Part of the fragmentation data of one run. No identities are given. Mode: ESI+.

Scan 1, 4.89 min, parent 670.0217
{"Mz": [103.9748, 116.1559, 122.9581, 136.1588, 137.9460, 143.1366, 144.8130, 159.0376, 188.2109, 228.9292, 238.0469, 239.0638, 242.0178, 251.1780, 251.9767, 252.0258, 253.0286, 254.0293, 266.0433, 267.0501, 268.0531, 269.0543, 285.0592, 311.7645, 336.1214, 337.1234, 338.1200, 352.1052, 356.0108, 357.1193, 358.1109, 358.1449, 368.0414, 427.0616, 460.9284, 592.6401], "height": [7, 7, 7, 7, 7, 7, 8, 8, 7, 7, 7, 7, 7, 7, 8, 85, 28, 7, 15, 100, 38, 13, 8, 7, 51, 12, 10, 6, 8, 30, 10, 7, 7, 7, 7, 6]}

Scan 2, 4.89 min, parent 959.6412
{"Mz": [133.9822, 159.9550, 226.9370, 257.1910, 267.0475, 336.1061, 352.1010, 357.1157, 370.3512, 392.0320, 413.8759, 418.8671, 450.8402, 481.9028, 487.7928, 490.8878, 516.8920, 542.0742, 546.1411, 546.9926, 547.1276, 557.2247, 559.8400, 563.7696, 578.1889, 593.8375, 595.8470, 663.7511, 722.7438, 730.0766, 749.4830, 771.9008, 780.4954, 812.9025, 849.7181, 957.9784], "height": [34, 31, 42, 53, 28, 100, 26, 49, 21, 33, 17, 16, 26, 52, 30, 40, 39, 29, 30, 13, 22, 23, 40, 24, 18, 46, 28, 37, 40, 24, 30, 48, 38, 33, 31, 22]}

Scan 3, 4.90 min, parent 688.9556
{"Mz": [124.0817, 135.0047, 156.9512, 189.0802, 190.0612, 193.0942, 219.1201, 267.0510, 295.9837, 307.9985, 310.9839, 325.9996, 327.0123, 329.0164, 335.0621, 336.0045, 336.1340, 337.0103, 338.0049, 345.2074, 352.1024, 353.1047, 357.1209, 358.1339, 362.0370, 364.2140, 376.0546, 378.0628, 393.0558, 395.0803, 404.0833, 411.8498, 515.7117, 596.9358, 629.3262, 668.4152], "height": [46, 44, 47, 43, 44, 36, 38, 47, 47, 33, 89, 95, 46, 36, 41, 43, 45, 37, 32, 39, 62, 60, 65, 100, 38, 39, 64, 40, 49, 38, 45, 38, 32, 36, 42, 42]}

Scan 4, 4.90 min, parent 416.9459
{"Mz": [133.0095, 150.9702, 158.9623, 171.8401, 230.0477, 230.0779, 252.0319, 268.0111, 268.0567, 275.0886, 276.1460, 278.0012, 278.9611, 279.9392, 288.8875, 294.9772, 295.9597, 297.9584, 305.9879, 307.9566, 309.9966, 310.9857, 311.9933, 312.9853, 313.9897, 320.9750, 321.2683, 322.9852, 325.9981, 328.0316, 336.0067, 336.1450, 338.0090, 375.1120, 391.1104, 409.1089], "height": [29, 28, 21, 31, 40, 20, 22, 20, 25, 32, 33, 21, 20, 25, 24, 22, 38, 32, 21, 25, 21, 100, 30, 51, 25, 26, 22, 32, 36, 25, 36, 30, 22, 23, 26, 22]}

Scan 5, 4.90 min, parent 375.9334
{"Mz": [130.0536, 135.0140, 151.1488, 189.0528, 190.9540, 220.1082, 234.8085, 238.0401, 252.0251, 261.0548, 266.0532, 266.9597, 267.0410, 268.0567, 275.0160, 281.1260, 295.9563, 298.0314, 301.9681, 312.9749, 328.1830], "height": [35, 31, 25, 37, 13, 39, 13, 27, 100, 31, 19, 30, 33, 21, 28, 31, 35, 23, 13, 24, 36]}

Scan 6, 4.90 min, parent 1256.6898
{"Mz": [169.8863, 171.9131, 238.0462, 252.0273, 252.0525, 253.0298, 257.0825, 266.0532, 267.0496, 268.0502, 285.0661, 297.2451, 336.1229, 337.1330, 337.1619, 354.1319, 358.1169, 387.8307, 571.8176, 732.0671, 735.8745, 739.2365, 759.6957, 790.6704, 790.8607, 830.1988, 855.1106, 858.1163, 873.0596, 929.9119, 953.7326, 1062.7841, 1108.8934, 1124.7833, 1196.9191, 1246.4681], "height": [28, 24, 38, 41, 43, 30, 32, 27, 93, 31, 34, 26, 100, 30, 32, 36, 31, 26, 26, 31, 28, 26, 25, 29, 37, 28, 23, 36, 25, 31, 26, 24, 24, 27, 32, 39]}

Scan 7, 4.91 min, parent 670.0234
{"Mz": [158.9647, 164.9215, 167.1733, 181.8355, 204.0592, 211.7962, 238.0512, 245.2329, 247.2505, 252.0263, 253.0107, 253.0402, 254.0280, 255.0441, 266.0380, 267.0500, 268.0529, 269.0579, 292.9064, 333.1302, 335.9222, 336.1187, 337.1078, 337.1230, 337.1349, 339.0776, 339.2866, 342.3804, 346.9214, 357.0290, 357.1193, 358.1295, 400.8011, 522.2586, 590.0698, 599.0721], "height": [12, 15, 16, 12, 19, 14, 21, 14, 10, 58, 12, 14, 13, 12, 30, 78, 38, 12, 17, 11, 13, 100, 10, 15, 18, 11, 13, 10, 13, 10, 39, 13, 13, 11, 12, 11]}

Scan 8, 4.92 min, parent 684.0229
{"Mz": [185.1353, 188.9816, 283.0345, 293.1040, 295.2273, 296.3603, 336.8713, 340.2331, 350.1274, 351.1252, 352.0971, 352.1345, 353.1959, 357.1193, 357.8794, 358.1430, 399.4813, 503.0221, 580.8957, 605.0153, 673.9113], "height": [26, 30, 29, 29, 33, 42, 28, 38, 100, 43, 24, 11, 31, 38, 55, 51, 5, 30, 47, 27, 10]}

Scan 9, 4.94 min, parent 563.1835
{"Mz": [238.1198, 285.1815, 301.1903, 330.1942, 331.3453, 331.9760, 337.1381, 343.9105, 352.2988, 355.2112, 367.4191, 384.2017, 389.1211, 407.8807, 421.7435, 431.8624, 454.9145, 491.7788, 514.7356, 537.2008, 561.3565], "height": [31, 30, 19, 35, 26, 34, 33, 40, 13, 29, 39, 36, 39, 30, 38, 34, 26, 23, 28, 24, 100]}

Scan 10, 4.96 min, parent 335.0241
{"Mz": [102.9060, 103.0517, 105.0185, 105.0631, 110.8636, 111.9834, 115.0588, 117.0573, 121.0656, 129.0750, 130.0659, 130.1626, 131.0678, 132.0817, 133.0539, 147.0791, 148.0759, 149.0802, 150.0824, 158.0611, 160.0771, 161.0788, 170.0836, 171.0930, 175.0905, 176.0724, 185.0759, 199.0869, 200.0934, 203.0787, 232.1050, 233.0977, 252.0242, 279.1425, 281.0994, 307.1412], "height": [10, 8, 9, 8, 10, 8, 14, 22, 62, 9, 100, 9, 20, 70, 30, 10, 35, 19, 10, 11, 22, 15, 9, 15, 9, 18, 11, 96, 11, 15, 9, 9, 13, 12, 9, 24]}

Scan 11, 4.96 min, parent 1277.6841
{"Mz": [123.9422, 218.9140, 226.9340, 233.0764, 338.1331, 350.1357, 351.1159, 352.1497, 409.0919, 506.0938, 518.8352, 552.7565, 579.1467, 607.0982, 620.2523, 656.2657, 678.7048, 685.7122, 734.2721, 822.6637, 828.6686, 833.7066, 850.0549, 902.6098, 935.1026, 943.9866, 944.0273, 945.0035, 945.0519, 949.9995, 974.0620, 998.8218, 1007.5209, 1007.6663, 1008.9745, 1051.9572], "height": [20, 32, 20, 20, 14, 13, 19, 19, 21, 23, 19, 18, 17, 14, 22, 26, 17, 18, 13, 30, 17, 14, 17, 22, 18, 100, 58, 49, 14, 14, 32, 26, 19, 18, 14, 20]}

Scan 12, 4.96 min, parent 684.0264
{"Mz": [158.9623, 211.0700, 243.8606, 245.0929, 293.1041, 317.1436, 320.1956, 340.7328, 348.8930, 349.0826, 349.1161, 349.9756, 350.0687, 350.1254, 350.3779, 350.9891, 351.1310, 373.0450, 429.1084, 439.0686, 462.8919, 483.9148, 487.0942, 505.0466, 538.0735, 648.1586, 653.1033], "height": [23, 18, 19, 23, 27, 13, 19, 25, 25, 17, 7, 22, 17, 100, 9, 12, 35, 25, 20, 19, 29, 19, 19, 16, 29, 25, 17]}

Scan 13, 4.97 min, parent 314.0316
{"Mz": [101.9532, 103.8673, 144.0811, 163.0535, 172.0463, 173.0450, 185.0461, 185.2195, 186.0554, 188.0335, 188.0717, 197.0275, 199.0638, 200.0684, 202.0468, 214.1141, 216.0288, 224.0440, 224.0771, 226.0684, 231.0536, 232.0627, 232.2749, 239.9291, 241.0683, 242.1170, 246.0797, 246.8034, 251.9199, 254.0789, 256.1421, 257.1560, 266.1247, 284.1408, 296.9124, 305.0438], "height": [38, 22, 38, 12, 50, 30, 34, 15, 39, 24, 20, 20, 33, 42, 26, 30, 25, 35, 39, 29, 57, 24, 10, 41, 63, 23, 100, 13, 17, 55, 23, 23, 33, 43, 26, 22]}

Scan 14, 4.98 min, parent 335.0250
{"Mz": [103.0530, 104.0546, 105.0602, 115.0565, 117.0569, 118.0617, 121.0653, 122.0687, 129.0712, 130.0662, 131.0699, 132.0816, 133.0532, 133.0815, 134.0586, 144.0785, 145.0553, 146.0583, 147.0715, 148.0756, 149.0813, 156.0855, 158.0584, 160.0755, 169.0774, 176.0707, 177.0719, 199.0869, 200.0927, 203.0859, 216.0929, 218.0978, 262.1205, 264.1358, 307.1423, 308.1471], "height": [10, 6, 12, 11, 18, 10, 45, 6, 5, 100, 10, 83, 29, 9, 7, 7, 5, 12, 5, 69, 11, 4, 7, 9, 11, 16, 7, 66, 9, 4, 4, 6, 9, 10, 23, 5]}

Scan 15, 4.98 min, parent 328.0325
{"Mz": [115.0517, 130.0646, 141.0550, 142.0650, 143.0670, 144.0809, 145.0838, 154.0659, 157.0732, 158.0824, 159.0851, 160.0749, 166.0618, 167.0719, 170.1874, 183.8918, 184.0727, 186.0761, 195.8113, 254.0929, 255.0936, 256.0991, 257.1053, 258.1132, 264.0896, 268.0993, 269.1029, 271.1234, 272.1263, 281.1074, 282.1164, 283.1232, 284.1273, 285.0675, 300.1533, 310.1288], "height": [11, 15, 7, 100, 8, 28, 8, 9, 12, 11, 13, 8, 12, 11, 6, 6, 9, 12, 6, 6, 8, 53, 63, 10, 6, 13, 20, 43, 15, 14, 10, 58, 16, 8, 11, 8]}

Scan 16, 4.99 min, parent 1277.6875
{"Mz": [135.0021, 141.9177, 192.9435, 232.9214, 341.8542, 350.0872, 357.1318, 358.1231, 380.1244, 445.9010, 515.9965, 523.8521, 569.7682, 586.0546, 680.4687, 722.7117, 750.8405, 758.6046, 767.7868, 778.1120, 794.7443, 797.7264, 854.1506, 858.9095, 943.8503, 943.9693, 944.0120, 944.7188, 945.0016, 945.9549, 1039.3362, 1076.8518, 1079.9695, 1108.6086, 1174.0861, 1253.0822], "height": [27, 25, 25, 24, 16, 28, 29, 26, 28, 17, 27, 21, 19, 14, 25, 29, 25, 14, 18, 17, 18, 20, 16, 20, 22, 100, 49, 23, 44, 16, 18, 20, 15, 16, 18, 24]}

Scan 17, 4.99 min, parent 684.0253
{"Mz": [136.0033, 148.8429, 164.8705, 192.0944, 268.2034, 293.1060, 294.1103, 294.1410, 307.0492, 313.8594, 321.1542, 348.2389, 349.0595, 349.1866, 350.1237, 351.1288, 352.0974, 352.1310, 353.1663, 353.2859, 355.1064, 362.9541, 366.4204, 373.0948, 375.1197, 397.1281, 423.8432, 457.3845, 460.8473, 537.1365, 566.7839, 601.0324, 637.3754, 645.2381, 661.1950, 676.9946], "height": [16, 12, 19, 12, 13, 15, 27, 13, 14, 18, 19, 12, 32, 14, 100, 36, 19, 17, 14, 16, 14, 12, 14, 13, 16, 15, 14, 12, 15, 13, 14, 11, 14, 14, 13, 13]}

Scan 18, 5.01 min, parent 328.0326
{"Mz": [96.8735, 115.0555, 117.0521, 117.0681, 130.0630, 131.0687, 140.0554, 141.0598, 142.0652, 143.0708, 144.0806, 146.0756, 157.0760, 158.0815, 160.0770, 161.1226, 166.0656, 167.0707, 172.0958, 173.1916, 184.0790, 241.0898, 256.1001, 257.1079, 258.1130, 268.0972, 269.1053, 271.1230, 272.1295, 273.1356, 280.1006, 281.1086, 282.1222, 283.1224, 284.1212, 300.1524], "height": [7, 7, 7, 11, 24, 11, 7, 8, 100, 26, 33, 6, 16, 10, 7, 9, 16, 9, 8, 7, 7, 12, 73, 64, 13, 11, 18, 86, 10, 7, 9, 27, 14, 56, 7, 9]}

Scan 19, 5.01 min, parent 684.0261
{"Mz": [124.0817, 156.9536, 245.0367, 271.1219, 271.1842, 293.0984, 294.1170, 298.1310, 315.1017, 325.1643, 334.0354, 349.0782, 350.0606, 350.1253, 351.1350, 352.1383, 354.1019, 356.1009, 358.6707, 361.0947, 370.7611, 381.0329, 391.1018, 392.8757, 396.3470, 418.2196, 445.1867, 482.0600, 577.0312, 637.3602, 638.7427, 667.7309], "height": [33, 22, 27, 14, 24, 20, 31, 18, 23, 19, 26, 29, 26, 100, 26, 27, 12, 22, 3, 23, 18, 19, 27, 24, 6, 14, 3, 18, 9, 14, 19, 10]}

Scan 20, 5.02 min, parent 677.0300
{"Mz": [135.0070, 148.1104, 245.0087, 252.0114, 270.0677, 286.8984, 288.8536, 292.3482, 307.0527, 321.1399, 339.1291, 348.1163, 349.0610, 350.0641, 350.1255, 351.1158, 351.1605, 353.2372, 353.3120, 354.0944, 361.8704, 370.1367, 385.8304, 402.9313, 417.0360, 424.8188, 444.2046, 484.7819, 489.8344, 494.8557, 507.0926, 511.1567, 522.1815, 522.4636, 565.1361, 575.0919], "height": [35, 34, 29, 28, 33, 32, 37, 16, 20, 35, 27, 17, 35, 19, 100, 22, 30, 27, 35, 35, 33, 27, 18, 33, 39, 31, 27, 22, 19, 24, 36, 30, 22, 27, 30, 26]}

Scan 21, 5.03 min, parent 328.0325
{"Mz": [112.0612, 121.0280, 130.0638, 131.0678, 140.0459, 141.0569, 142.0661, 143.0685, 144.0810, 145.0844, 154.0647, 155.0642, 157.0763, 158.0808, 160.0756, 166.0660, 187.1692, 197.9699, 230.1003, 232.1413, 254.0937, 255.0902, 256.1007, 257.1062, 258.1114, 258.2868, 268.0999, 269.1057, 271.0497, 271.1217, 272.1343, 281.1087, 282.1128, 283.1227, 284.1252, 310.1404], "height": [6, 9, 21, 10, 9, 10, 100, 8, 48, 6, 9, 9, 40, 11, 8, 28, 6, 6, 8, 6, 12, 15, 59, 43, 13, 6, 18, 21, 6, 55, 13, 26, 12, 64, 21, 10]}

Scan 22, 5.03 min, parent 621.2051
{"Mz": [132.9865, 168.1035, 193.9718, 197.0045, 237.8158, 273.1706, 287.1646, 287.8935, 291.1564, 315.9535, 345.0518, 347.2365, 364.1644, 365.1259, 366.2372, 371.2477, 389.8476, 407.1574, 411.0824, 418.2845, 418.8097, 465.5372, 469.9967, 480.4617, 493.1964, 509.5468, 518.0054, 526.9630, 533.6139, 534.0730, 543.8500, 549.8306, 570.6327, 581.5001, 611.3468, 619.1368], "height": [90, 92, 76, 59, 88, 78, 82, 65, 59, 59, 65, 84, 71, 71, 71, 80, 63, 63, 76, 69, 61, 65, 65, 96, 73, 67, 76, 88, 61, 61, 100, 71, 94, 82, 61, 69]}

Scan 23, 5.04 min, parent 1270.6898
{"Mz": [132.9842, 161.0214, 216.9247, 238.0092, 293.0971, 297.1282, 309.1625, 347.2180, 349.0649, 350.1232, 350.1630, 351.1269, 354.2327, 390.0323, 542.2220, 588.1373, 589.1176, 608.1032, 694.6158, 706.7593, 755.4059, 771.3639, 838.7877, 871.7245, 943.4459, 943.9839, 944.9932, 966.7883, 1019.6476, 1057.9161, 1063.1207, 1077.6282, 1123.8816, 1188.8480, 1198.7435, 1252.6512], "height": [23, 19, 25, 27, 22, 23, 12, 20, 50, 100, 28, 57, 18, 39, 16, 15, 17, 27, 15, 14, 16, 20, 24, 22, 22, 21, 16, 12, 14, 18, 15, 17, 16, 12, 15, 21]}

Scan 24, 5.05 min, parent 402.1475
{"Mz": [95.0893, 133.0966, 133.1150, 147.0272, 171.0841, 174.0776, 222.9725, 230.1361, 231.1323, 231.7381, 251.0832, 251.9796, 261.8333, 285.0772, 286.1979, 287.2050, 308.1362, 312.1442, 318.0974, 323.0113, 327.2351, 332.2261, 342.2698, 343.2315, 387.1682], "height": [33, 23, 37, 37, 37, 99, 40, 100, 40, 17, 30, 39, 67, 30, 41, 44, 5, 25, 31, 34, 39, 60, 46, 40, 31]}

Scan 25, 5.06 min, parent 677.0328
{"Mz": [104.1432, 119.9988, 141.0723, 161.0163, 169.0260, 176.9651, 199.0298, 209.0793, 227.9272, 244.8932, 246.7530, 293.1039, 293.1789, 294.1031, 298.0036, 307.0524, 312.1512, 336.8456, 349.0598, 349.1082, 349.1639, 350.0794, 350.1239, 351.1321, 365.9059, 378.8019, 392.1183, 410.8524, 414.8478, 416.0933, 417.3650, 517.1133, 577.0260, 579.2752, 612.7500, 668.2499], "height": [36, 30, 35, 27, 34, 35, 23, 28, 41, 31, 40, 29, 15, 27, 12, 43, 24, 33, 58, 9, 11, 30, 100, 60, 14, 32, 37, 24, 36, 27, 31, 30, 33, 49, 26, 35]}

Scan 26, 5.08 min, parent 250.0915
{"Mz": [98.9808, 130.1148, 135.0001, 140.9164, 151.0386, 178.0531, 196.0603, 203.0682, 217.0361], "height": [27, 43, 44, 44, 40, 100, 68, 40, 48]}

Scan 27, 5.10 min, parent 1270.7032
{"Mz": [189.0172, 245.1114, 278.3098, 293.1382, 299.8930, 308.7219, 313.1721, 347.2033, 349.3539, 349.9382, 350.1246, 351.1283, 352.1308, 352.2092, 395.1552, 409.1761, 428.7454, 496.3665, 497.1339, 503.1963, 536.8319, 609.3508, 733.0371, 785.0892, 798.5977, 814.6225, 852.0459, 866.8603, 943.9826, 954.2425, 963.7156, 1012.4096, 1050.5110, 1071.8022, 1095.7235, 1122.0813], "height": [12, 20, 20, 14, 21, 20, 25, 27, 12, 18, 100, 39, 19, 13, 17, 17, 12, 17, 14, 15, 19, 20, 22, 13, 21, 16, 23, 20, 15, 34, 19, 21, 17, 14, 12, 17]}

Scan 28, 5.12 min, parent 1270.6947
{"Mz": [143.9593, 263.2008, 293.1124, 347.2220, 350.1252, 351.0897, 351.1419, 351.3290, 353.7836, 354.2405, 412.2053, 437.1979, 503.1875, 509.0935, 560.7634, 599.7888, 700.7829, 707.7284, 714.6177, 715.7834, 774.2249, 793.9589, 798.7385, 808.6577, 847.0051, 855.9722, 899.9625, 900.6553, 945.9731, 973.0681, 1024.3313, 1032.5394, 1034.5934, 1043.2924, 1044.7457, 1067.9486], "height": [22, 19, 23, 29, 100, 13, 19, 13, 9, 16, 16, 22, 19, 17, 18, 12, 9, 18, 13, 14, 15, 10, 12, 21, 11, 15, 10, 19, 17, 13, 17, 15, 21, 17, 17, 14]}

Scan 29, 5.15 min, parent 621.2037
{"Mz": [102.0658, 103.9900, 129.0229, 177.1163, 194.7655, 227.1259, 240.0588, 242.9259, 283.9026, 295.2206, 298.2342, 318.1411, 324.9210, 325.2798, 326.9547, 336.9373, 361.0947, 367.3430, 376.8641, 399.0143, 444.5068, 560.2192, 572.0556, 615.9177, 618.2958, 619.3787], "height": [75, 8, 100, 41, 13, 16, 64, 41, 91, 57, 67, 38, 30, 52, 62, 14, 49, 8, 52, 60, 46, 8, 62, 48, 73, 92]}

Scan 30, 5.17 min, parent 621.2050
{"Mz": [136.9054, 155.9604, 185.0975, 231.2629, 238.8761, 253.9329, 274.0663, 275.9310, 292.9611, 293.1280, 294.8958, 295.1898, 297.1696, 311.1396, 318.1332, 323.8527, 331.2115, 339.1805, 341.0634, 343.1986, 355.9619, 368.8360, 394.1313, 429.2855, 436.8235, 449.0881, 450.2234, 458.7006, 459.1995, 476.2527, 493.1924, 503.3125, 533.6412, 575.9705, 619.2413, 619.3951], "height": [75, 93, 60, 84, 58, 45, 80, 67, 56, 71, 76, 65, 55, 69, 60, 65, 67, 73, 60, 62, 76, 84, 51, 64, 58, 65, 44, 100, 65, 62, 56, 82, 56, 64, 69, 91]}

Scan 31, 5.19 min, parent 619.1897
{"Mz": [169.8953, 196.9297, 203.1080, 229.7338, 230.0930, 250.1853, 270.0186, 291.0734, 291.1515, 291.1923, 293.1757, 296.2576, 304.9330, 312.7883, 332.9124, 355.0688, 361.2989, 368.8206, 385.0996, 395.4322, 410.7559, 418.7692, 438.1805, 469.7899, 481.6667, 518.1778, 537.1179, 538.1378, 555.1381, 565.1218, 572.1364, 573.1302, 577.1268, 578.1266, 595.1330, 617.4744], "height": [9, 60, 77, 9, 82, 56, 74, 67, 56, 84, 28, 65, 44, 72, 49, 18, 74, 58, 82, 44, 65, 21, 42, 58, 23, 47, 32, 56, 100, 58, 39, 72, 53, 49, 46, 74]}

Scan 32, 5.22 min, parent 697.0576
{"Mz": [142.0456, 157.9400, 170.0548, 191.0639, 200.0504, 203.1164, 205.0752, 206.0820, 207.0883, 213.1103, 216.9159, 218.0781, 219.0831, 219.7774, 228.0716, 228.7965, 243.9007, 254.1263, 272.1266, 273.1332, 290.1385, 290.1945, 291.1423, 292.1457, 293.0996, 293.1415, 348.1782, 349.1821, 349.2459, 350.1245, 351.1248, 370.1671, 371.1629, 521.0358, 540.8002, 585.0957], "height": [4, 5, 4, 4, 5, 4, 14, 7, 4, 4, 4, 8, 7, 4, 5, 4, 4, 4, 4, 4, 100, 4, 35, 8, 7, 6, 35, 13, 4, 30, 8, 13, 4, 4, 4, 4]}

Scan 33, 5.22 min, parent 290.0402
{"Mz": [112.8738, 115.0538, 118.0663, 121.9603, 144.0404, 146.0538, 147.0433, 148.0401, 148.0716, 158.0626, 161.0568, 162.0540, 162.0789, 173.0474, 174.0497, 175.0513, 176.0424, 176.0635, 177.0817, 177.1400, 187.0603, 190.0062, 190.0488, 191.0572, 192.0685, 204.0692, 205.0718, 206.0814, 218.2311, 224.1153, 244.1090, 276.1590], "height": [8, 15, 11, 18, 18, 16, 21, 4, 7, 12, 10, 23, 9, 14, 17, 18, 19, 9, 19, 18, 15, 17, 45, 20, 29, 33, 100, 31, 5, 7, 18, 10]}

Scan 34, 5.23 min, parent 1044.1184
{"Mz": [112.9732, 114.1546, 183.1449, 192.0446, 220.9297, 241.1669, 244.7902, 283.7984, 284.8824, 289.2558, 293.1113, 293.8916, 294.1066, 302.8090, 338.1949, 348.1978, 350.1256, 350.8890, 351.1278, 352.1354, 366.9575, 369.1416, 370.0216, 370.0905, 370.1612, 370.1980, 371.1635, 384.7753, 388.1804, 389.1603, 440.8716, 460.8127, 596.1285, 633.0860, 680.7225, 768.5474], "height": [4, 4, 4, 4, 4, 5, 5, 4, 4, 4, 11, 5, 7, 4, 4, 5, 100, 5, 34, 9, 4, 4, 4, 4, 87, 9, 27, 4, 5, 5, 4, 4, 4, 4, 4, 4]}

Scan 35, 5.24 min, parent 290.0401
{"Mz": [99.9474, 119.0479, 122.0592, 134.0554, 141.1078, 144.0430, 146.0610, 147.0465, 147.0692, 148.0386, 159.0500, 160.0799, 163.0627, 165.0749, 171.9782, 173.0527, 174.0254, 174.0528, 176.0731, 177.0852, 188.0687, 189.0664, 190.0499, 190.0803, 191.0549, 192.0613, 193.0858, 204.0704, 205.0725, 206.0797, 207.0639, 207.0878, 216.1050, 232.0957, 245.1362, 246.1032], "height": [19, 17, 15, 17, 15, 16, 45, 14, 21, 16, 16, 21, 20, 17, 20, 21, 23, 21, 14, 20, 17, 14, 64, 16, 51, 27, 19, 26, 37, 100, 15, 26, 15, 16, 15, 30]}

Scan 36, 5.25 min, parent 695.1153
{"Mz": [205.0737, 206.0799, 218.0853, 272.1282, 290.1389, 291.1417, 348.1813, 349.1793, 350.1237, 370.1640], "height": [16, 6, 5, 3, 100, 14, 26, 5, 9, 4]}

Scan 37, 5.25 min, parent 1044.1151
{"Mz": [293.1050, 350.1270, 351.1299, 352.1456, 353.1418, 370.1624, 371.1676, 372.1629, 388.1731], "height": [5, 50, 14, 4, 4, 100, 24, 4, 8]}

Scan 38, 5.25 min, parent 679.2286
{"Mz": [127.8904, 133.0829, 203.1419, 204.0677, 205.0606, 206.0999, 220.9267, 233.9338, 238.0522, 267.0575, 283.1182, 290.1408, 291.1385, 293.1074, 294.1101, 329.1534, 336.1191, 342.1263, 345.8138, 353.9893, 411.1994, 420.0855, 439.2057, 452.9468, 489.4465, 500.7880, 534.9426, 538.1883, 551.1194, 553.2895, 570.6945, 582.1482, 587.1531, 634.0027, 650.8563, 656.7239], "height": [71, 41, 37, 42, 51, 49, 46, 46, 36, 100, 35, 40, 37, 42, 40, 43, 92, 38, 44, 44, 43, 37, 49, 37, 40, 37, 37, 47, 42, 48, 53, 36, 42, 37, 66, 60]}

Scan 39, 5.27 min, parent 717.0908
{"Mz": [156.8264, 162.0991, 164.2015, 198.1660, 238.9221, 246.3125, 277.1190, 278.8013, 312.1171, 313.1297, 314.8966, 318.9393, 330.1146, 349.7482, 368.1404, 369.8876, 369.9641, 370.1624, 371.1632, 372.1632, 388.1687, 389.1641, 433.0791, 446.0393, 549.9800, 567.1057], "height": [3, 5, 3, 3, 3, 4, 3, 3, 4, 3, 3, 3, 3, 4, 3, 4, 4, 100, 27, 13, 3, 4, 4, 4, 4, 4]}

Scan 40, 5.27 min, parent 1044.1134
{"Mz": [293.0986, 350.1267, 351.1284, 370.1617, 371.1666, 372.1668, 373.1707, 388.1729], "height": [3, 49, 10, 100, 29, 7, 4, 4]}

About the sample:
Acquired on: maXis
Study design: A library of natural product phytochemical standards was analysed by LC-MS/MS to build spectral library entries. Each well holds a pooled mixture of compounds from one library plate row, with no biological comparison.
Sample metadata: extract: methanol; run type: standard; method: Bruker maXis qTOF, C18, positive ESI, data-dependent MS/MS; material: RIBALININE
Project: Pretwick Phytochemical Library (NIH)
